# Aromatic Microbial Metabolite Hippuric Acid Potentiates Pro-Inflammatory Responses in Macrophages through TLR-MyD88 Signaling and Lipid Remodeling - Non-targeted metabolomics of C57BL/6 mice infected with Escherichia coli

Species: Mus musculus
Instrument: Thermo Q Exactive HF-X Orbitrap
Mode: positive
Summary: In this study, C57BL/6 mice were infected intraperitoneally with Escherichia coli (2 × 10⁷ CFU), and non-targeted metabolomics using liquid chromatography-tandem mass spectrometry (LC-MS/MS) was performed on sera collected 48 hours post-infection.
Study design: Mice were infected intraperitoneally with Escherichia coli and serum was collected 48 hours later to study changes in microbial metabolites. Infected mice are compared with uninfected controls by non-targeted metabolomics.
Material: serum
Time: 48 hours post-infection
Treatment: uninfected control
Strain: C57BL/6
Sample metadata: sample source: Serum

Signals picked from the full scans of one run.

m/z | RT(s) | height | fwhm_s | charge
212.0908 | 1128 | 5.5e5 | 18 | -
61.0400 | 1129 | 1.7e6 | 19 | -
214.0997 | 1130 | 6.8e5 | 146 | -
59.0607 | 1131 | 1.8e6 | 52 | -
123.0407 | 1131 | 1.2e6 | 146 | -
212.1016 | 1131 | 6.8e5 | 22 | -
172.1336 | 1132 | 1.8e6 | 17 | -
376.8939 | 1132 | 6.7e5 | 77 | -
195.1233 | 1132 | 4.9e5 | 15 | -
374.9057 | 1132 | 3.4e5 | 92 | -
369.9624 | 1132 | 3.2e5 | 98 | -
235.9669 | 1133 | 1.7e6 | 119 | -
171.1133 | 1134 | 5.1e6 | 43 | -
239.1396 | 1134 | 4.7e6 | 80 | -
53.0231 | 1134 | 7.8e5 | 156 | -
60.0560 | 1134 | 7.3e5 | 38 | -
53.0235 | 1134 | 6.1e5 | 149 | -
129.0914 | 1134 | 3.4e5 | 173 | -
122.0815 | 1136 | 6.2e6 | 22 | -
118.0866 | 1136 | 5.3e6 | 14 | -
119.0399 | 1137 | 7.3e5 | 92 | -
156.9911 | 1141 | 9.8e5 | 157 | -
158.9865 | 1141 | 3.5e5 | 160 | -
88.0760 | 1142 | 5.1e6 | 17 | -
115.9644 | 1142 | 3.5e5 | 115 | -
172.1336 | 1144 | 6.4e6 | 6 | -
61.0400 | 1145 | 1.8e6 | 156 | -
171.1133 | 1147 | 4.6e6 | 6 | -
193.9984 | 1147 | 4.2e6 | 15 | -
194.0852 | 1148 | 6.0e6 | 5 | -
279.1597 | 1149 | 6.8e6 | 7 | 1
276.1964 | 1149 | 6.7e6 | 17 | 1
114.0917 | 1149 | 5.2e6 | 25 | -
161.0965 | 1149 | 6.7e5 | 20 | 1
220.1338 | 1149 | 5.0e5 | 17 | -
267.1724 | 1149 | 4.0e5 | 18 | -
280.2641 | 1151 | 6.5e6 | 14 | 1
419.3163 | 1151 | 3.2e6 | 15 | -
109.1015 | 1151 | 3.2e6 | 23 | 1
91.0545 | 1151 | 2.9e6 | 288 | -
228.1964 | 1151 | 2.6e6 | 15 | -
278.2484 | 1151 | 1.3e6 | 13 | 1
263.2375 | 1151 | 7.7e5 | 15 | -
294.2433 | 1151 | 7.4e5 | 15 | 1
234.1858 | 1151 | 6.1e5 | 17 | -
296.2590 | 1151 | 5.4e5 | 14 | 1
283.2830 | 1151 | 5.2e5 | 15 | -
298.2746 | 1151 | 4.9e5 | 11 | -
278.2120 | 1151 | 4.9e5 | 14 | -
209.1906 | 1151 | 4.7e5 | 20 | -
166.0868 | 1151 | 4.6e5 | 13 | -
212.1650 | 1151 | 4.4e5 | 16 | -
222.1494 | 1151 | 4.2e5 | 15 | -
270.2796 | 1151 | 4.2e5 | 13 | -
383.1413 | 1151 | 4.0e5 | 14 | -
200.1651 | 1151 | 4.0e5 | 18 | -
205.0865 | 1151 | 3.8e5 | 20 | -
191.1799 | 1151 | 3.6e5 | 21 | -
135.1172 | 1151 | 3.2e5 | 18 | -
88.0760 | 1152 | 5.8e6 | 11 | -
228.2328 | 1152 | 9.5e5 | 15 | 1
200.2014 | 1152 | 6.7e5 | 14 | 1
198.9537 | 1153 | 3.2e6 | 8 | -
173.1371 | 1153 | 9.3e5 | 21 | -
276.9311 | 1153 | 4.8e5 | 29 | -
194.0851 | 1154 | 5.6e6 | 6 | -
242.9177 | 1154 | 5.3e5 | 26 | -
229.1997 | 1154 | 3.2e5 | 17 | -
155.1071 | 1155 | 1.1e6 | 25 | 1
127.1121 | 1155 | 3.2e5 | 64 | -
194.1181 | 1156 | 1.1e6 | 115 | -
168.1388 | 1156 | 8.4e5 | 15 | -
420.3196 | 1157 | 7.4e5 | 17 | 1
95.0858 | 1157 | 6.6e5 | 22 | -
282.2797 | 1159 | 2.8e6 | 14 | -
256.2640 | 1159 | 1.4e6 | 15 | 1
337.2604 | 1159 | 8.1e5 | 18 | -
327.0787 | 1159 | 3.6e5 | 15 | -
284.2953 | 1159 | 3.5e5 | 16 | -
236.0744 | 1159 | 3.2e5 | 15 | -
114.0917 | 1160 | 5.5e6 | 16 | -
128.9539 | 1160 | 2.1e6 | 83 | -
107.0495 | 1160 | 6.1e5 | 25 | -
219.0480 | 1160 | 3.5e5 | 14 | -
122.0968 | 1161 | 7.0e5 | 18 | -
532.4406 | 1161 | 3.5e5 | 22 | 1
171.1133 | 1163 | 3.3e6 | 10 | -
114.0918 | 1168 | 5.4e6 | 5 | -
88.0760 | 1170 | 5.4e6 | 13 | -
64.0161 | 1170 | 8.8e5 | 157 | -
194.0852 | 1174 | 3.9e6 | 8 | -
171.1133 | 1174 | 3.4e6 | 25 | -
88.0760 | 1177 | 5.3e6 | 6 | -
263.0820 | 1177 | 6.0e5 | 22 | 1
88.0759 | 1179 | 4.9e6 | 7 | -
194.0851 | 1182 | 3.5e6 | 6 | -
202.1807 | 1182 | 1.5e6 | 50 | 1
88.0760 | 1184 | 5.1e6 | 7 | -
217.1076 | 1185 | 2.8e6 | 93 | -
144.9826 | 1185 | 1.5e6 | 384 | 1
114.0918 | 1187 | 6.1e6 | 7 | -
135.1020 | 1187 | 4.7e6 | 87 | -
194.0851 | 1189 | 3.2e6 | 7 | -
135.1019 | 1191 | 4.6e6 | 15 | -
114.0917 | 1198 | 6.0e6 | 15 | -
194.0851 | 1198 | 2.8e6 | 9 | -
217.1076 | 1198 | 2.5e6 | 9 | -
104.0709 | 1202 | 6.2e6 | 5 | -
114.0917 | 1202 | 5.7e6 | 7 | -
239.1396 | 1204 | 4.2e6 | 9 | -
135.1019 | 1206 | 4.6e6 | 6 | -
279.1596 | 1206 | 2.6e6 | 13 | -
239.1395 | 1207 | 4.5e6 | 5 | -
172.1336 | 1207 | 2.6e6 | 13 | -
168.1235 | 1208 | 3.2e6 | 35 | -
326.3786 | 1209 | 1.3e6 | 22 | -
135.1019 | 1212 | 4.5e6 | 7 | -
217.1076 | 1212 | 2.7e6 | 10 | -
194.0851 | 1212 | 2.3e6 | 6 | -
104.0709 | 1213 | 5.8e6 | 28 | -
114.0917 | 1220 | 6.3e6 | 31 | -
279.1597 | 1220 | 2.6e6 | 6 | -
172.1336 | 1220 | 2.3e6 | 21 | -
239.1396 | 1221 | 4.9e6 | 13 | -
217.1076 | 1224 | 3.0e6 | 17 | -
135.1019 | 1229 | 4.9e6 | 16 | -
239.1396 | 1230 | 5.5e6 | 16 | -
168.1235 | 1230 | 3.9e6 | 23 | -
332.3317 | 1231 | 3.7e5 | 35 | 1
104.0709 | 1235 | 5.0e6 | 9 | -
194.0851 | 1241 | 1.9e6 | 13 | -
104.0709 | 1244 | 5.2e6 | 14 | -
135.1020 | 1244 | 4.8e6 | 23 | -
172.1337 | 1244 | 2.2e6 | 5 | -
239.1396 | 1248 | 5.6e6 | 10 | -
168.1235 | 1251 | 3.4e6 | 8 | -
104.0710 | 1252 | 4.7e6 | 7 | -
151.0969 | 1260 | 6.2e6 | 61 | -
168.1235 | 1263 | 3.7e6 | 12 | -
135.1019 | 1270 | 5.2e6 | 20 | -
151.0969 | 1271 | 6.7e6 | 5 | -
104.0709 | 1271 | 5.5e6 | 16 | -
168.1235 | 1271 | 4.3e6 | 8 | -
279.1596 | 1271 | 2.9e6 | 36 | -
172.1336 | 1272 | 2.3e6 | 46 | -
151.0969 | 1279 | 7.0e6 | 12 | -
194.0851 | 1279 | 1.8e6 | 6 | -
173.0813 | 1281 | 9.1e5 | 284 | -
114.0917 | 1282 | 6.6e6 | 24 | -
217.1076 | 1282 | 3.1e6 | 112 | -
135.1019 | 1283 | 5.2e6 | 20 | -
104.0709 | 1285 | 5.7e6 | 14 | -
195.1232 | 1285 | 5.3e6 | 91 | -
168.1235 | 1285 | 4.5e6 | 21 | -
171.1133 | 1285 | 3.2e6 | 76 | -
88.0760 | 1290 | 4.6e6 | 75 | -
141.1139 | 1291 | 2.7e6 | 30 | -
151.0968 | 1295 | 6.8e6 | 8 | -
114.0917 | 1295 | 6.2e6 | 12 | -
194.0851 | 1295 | 1.9e6 | 22 | -
104.0709 | 1296 | 6.2e6 | 13 | -
135.1019 | 1296 | 5.2e6 | 8 | -
168.1235 | 1296 | 4.6e6 | 14 | -
151.0969 | 1302 | 6.7e6 | 7 | -
114.0917 | 1303 | 6.1e6 | 6 | -
141.1138 | 1305 | 3.1e6 | 14 | -
194.0851 | 1308 | 2.0e6 | 7 | -
114.0917 | 1315 | 6.5e6 | 18 | -
151.0969 | 1316 | 6.8e6 | 37 | -
168.1235 | 1316 | 4.6e6 | 10 | -
194.0851 | 1316 | 2.3e6 | 9 | -
172.1337 | 1316 | 2.0e6 | 14 | -
168.1235 | 1324 | 4.6e6 | 9 | -
194.0852 | 1324 | 2.3e6 | 5 | -
141.1139 | 1325 | 3.8e6 | 12 | -
130.1594 | 1325 | 3.1e6 | 111 | -
168.1235 | 1334 | 4.7e6 | 10 | -
141.1139 | 1335 | 4.1e6 | 10 | -
114.0917 | 1336 | 6.1e6 | 63 | -
135.1020 | 1338 | 6.5e6 | 38 | -
194.0851 | 1338 | 2.5e6 | 14 | -
83.0606 | 1345 | 1.3e6 | 223 | -
194.0851 | 1346 | 2.7e6 | 8 | -
135.1020 | 1347 | 6.4e6 | 8 | -
88.0760 | 1347 | 5.5e6 | 10 | -
217.1076 | 1347 | 2.6e6 | 15 | -
151.0969 | 1361 | 6.7e6 | 18 | -
194.0851 | 1361 | 2.8e6 | 16 | -
168.1235 | 1362 | 4.7e6 | 9 | -
135.1019 | 1364 | 6.6e6 | 6 | -
279.1596 | 1370 | 2.6e6 | 12 | -
171.1133 | 1373 | 5.2e6 | 84 | -
217.1076 | 1373 | 2.5e6 | 36 | -
152.1285 | 1373 | 2.4e6 | 231 | -
130.1594 | 1374 | 4.2e6 | 60 | -
194.0851 | 1374 | 3.2e6 | 17 | -
104.1073 | 1374 | 1.9e6 | 97 | -
135.1019 | 1376 | 6.7e6 | 6 | -
152.1286 | 1377 | 2.4e6 | 10 | -
195.1232 | 1381 | 5.6e6 | 98 | -
168.1235 | 1381 | 4.9e6 | 13 | -
172.1336 | 1381 | 2.1e6 | 56 | -
141.1139 | 1384 | 4.4e6 | 14 | -
135.1019 | 1386 | 6.8e6 | 9 | -
168.1236 | 1387 | 4.9e6 | 10 | -
171.1133 | 1388 | 5.4e6 | 9 | -
279.1597 | 1388 | 2.6e6 | 38 | -
152.1286 | 1388 | 2.4e6 | 10 | -
104.1073 | 1392 | 1.9e6 | 20 | -
195.1233 | 1396 | 5.3e6 | 8 | -
114.0917 | 1400 | 6.4e6 | 23 | -
171.1133 | 1400 | 5.6e6 | 8 | -
130.1595 | 1400 | 4.5e6 | 9 | -
194.0852 | 1400 | 3.5e6 | 18 | -
61.0400 | 1400 | 2.0e6 | 26 | -
141.1139 | 1408 | 4.4e6 | 17 | -
171.1133 | 1409 | 5.7e6 | 8 | -
172.1337 | 1409 | 1.9e6 | 20 | -
217.1077 | 1410 | 2.6e6 | 56 | -
173.0814 | 1410 | 7.7e5 | 100 | -
168.1236 | 1414 | 5.0e6 | 26 | -
171.1133 | 1416 | 6.0e6 | 7 | -
195.1233 | 1416 | 5.6e6 | 20 | -
141.1139 | 1416 | 4.5e6 | 9 | -
279.1597 | 1417 | 2.6e6 | 58 | -
130.1595 | 1419 | 5.1e6 | 18 | -
194.0852 | 1419 | 4.0e6 | 20 | -
114.0917 | 1422 | 6.3e6 | 12 | -
152.1286 | 1422 | 2.6e6 | 12 | -
171.1133 | 1423 | 6.0e6 | 14 | -
168.1235 | 1425 | 5.0e6 | 9 | -
130.1594 | 1426 | 5.3e6 | 7 | -
141.1139 | 1427 | 4.6e6 | 9 | -
194.0851 | 1427 | 4.1e6 | 8 | -
114.0918 | 1431 | 5.6e6 | 5 | -
168.1236 | 1431 | 5.1e6 | 6 | -
194.0852 | 1433 | 4.1e6 | 6 | -
171.1133 | 1434 | 6.2e6 | 7 | -
61.0400 | 1434 | 2.2e6 | 16 | -
149.1177 | 1435 | 1.5e6 | 232 | -
130.1595 | 1437 | 5.3e6 | 13 | -
152.1286 | 1437 | 2.6e6 | 7 | -
118.0866 | 1437 | 2.5e6 | 79 | -
190.1079 | 1437 | 2.3e6 | 94 | -
114.0917 | 1438 | 5.7e6 | 8 | -
83.0606 | 1439 | 1.2e6 | 76 | -
168.1236 | 1441 | 5.1e6 | 17 | -
141.1139 | 1441 | 5.0e6 | 15 | -
172.1337 | 1441 | 2.0e6 | 121 | -
114.0917 | 1442 | 6.2e6 | 5 | -
141.1138 | 1445 | 4.5e6 | 6 | -
195.1233 | 1447 | 5.6e6 | 37 | -
88.0760 | 1448 | 3.6e6 | 37 | -
194.0851 | 1454 | 4.6e6 | 26 | -
190.1079 | 1454 | 2.5e6 | 17 | -
61.0400 | 1454 | 2.1e6 | 7 | -
171.1133 | 1455 | 6.5e6 | 24 | -
152.1286 | 1456 | 2.6e6 | 30 | -
168.1235 | 1457 | 5.1e6 | 8 | -
217.1076 | 1457 | 2.2e6 | 13 | -
61.0400 | 1457 | 2.1e6 | 5 | -
130.1594 | 1460 | 6.0e6 | 10 | -
104.1073 | 1460 | 2.4e6 | 75 | -
114.0917 | 1462 | 5.8e6 | 8 | -
190.1079 | 1462 | 2.6e6 | 16 | -
130.1594 | 1463 | 6.1e6 | 7 | -
88.0760 | 1463 | 3.7e6 | 17 | -
194.0851 | 1467 | 4.8e6 | 8 | -
118.0866 | 1469 | 2.9e6 | 33 | -
61.0400 | 1469 | 2.0e6 | 6 | -
83.0607 | 1471 | 1.2e6 | 44 | -
118.0866 | 1473 | 2.9e6 | 5 | -
168.1235 | 1475 | 5.1e6 | 11 | -
152.1286 | 1475 | 2.8e6 | 36 | -
114.0917 | 1477 | 5.9e6 | 18 | -
61.0400 | 1477 | 2.2e6 | 11 | -
194.0851 | 1478 | 4.8e6 | 11 | -
149.1177 | 1478 | 1.5e6 | 40 | -
171.1133 | 1484 | 6.8e6 | 23 | -
195.1233 | 1484 | 6.0e6 | 48 | -
168.1236 | 1484 | 5.3e6 | 9 | -
118.0866 | 1484 | 3.2e6 | 9 | -
114.0918 | 1486 | 5.6e6 | 6 | -
171.1133 | 1487 | 6.8e6 | 6 | -
168.1236 | 1487 | 5.1e6 | 6 | -
141.1139 | 1487 | 5.1e6 | 7 | -
194.0852 | 1487 | 5.1e6 | 10 | -
118.0867 | 1487 | 2.9e6 | 6 | -
104.1073 | 1489 | 2.1e6 | 14 | -
114.0918 | 1492 | 6.0e6 | 7 | -
171.1133 | 1493 | 6.6e6 | 5 | -
168.1236 | 1493 | 5.1e6 | 5 | -
217.1077 | 1496 | 2.4e6 | 36 | -
114.0918 | 1499 | 5.9e6 | 7 | -
141.1139 | 1499 | 5.0e6 | 9 | -
194.0852 | 1500 | 5.0e6 | 24 | -
141.1139 | 1504 | 5.0e6 | 42 | -
168.1235 | 1507 | 5.3e6 | 21 | -
61.0400 | 1507 | 2.4e6 | 21 | -
217.1076 | 1512 | 2.3e6 | 16 | -
130.1594 | 1514 | 7.0e6 | 32 | -
114.0917 | 1514 | 6.1e6 | 5 | -
190.1079 | 1514 | 3.3e6 | 11 | -
104.0718 | 1514 | 3.3e5 | 3 | -
114.0916 | 1520 | 5.7e6 | 5 | -
118.0866 | 1520 | 3.4e6 | 39 | -
152.1285 | 1522 | 2.8e6 | 29 | -
217.1075 | 1522 | 2.2e6 | 13 | -
173.0813 | 1522 | 7.2e5 | 17 | -
190.1078 | 1523 | 3.3e6 | 10 | -
194.0851 | 1524 | 5.1e6 | 8 | -
114.0917 | 1527 | 5.8e6 | 14 | -
59.0607 | 1527 | 1.1e6 | 46 | -
168.1235 | 1529 | 5.1e6 | 8 | -
104.1073 | 1529 | 2.7e6 | 51 | -
152.1286 | 1534 | 2.8e6 | 14 | -
168.1235 | 1537 | 5.3e6 | 13 | -
190.1079 | 1538 | 3.3e6 | 10 | -
194.0851 | 1539 | 5.3e6 | 13 | -
114.0918 | 1542 | 5.7e6 | 15 | -
130.1595 | 1543 | 6.0e6 | 17 | -
141.1139 | 1545 | 5.0e6 | 14 | -
118.0866 | 1546 | 3.2e6 | 11 | -
114.0918 | 1548 | 5.5e6 | 6 | -
172.1336 | 1549 | 1.8e6 | 7 | -
149.1177 | 1549 | 1.5e6 | 69 | -
194.0851 | 1551 | 5.4e6 | 6 | -
61.0400 | 1553 | 2.4e6 | 31 | -
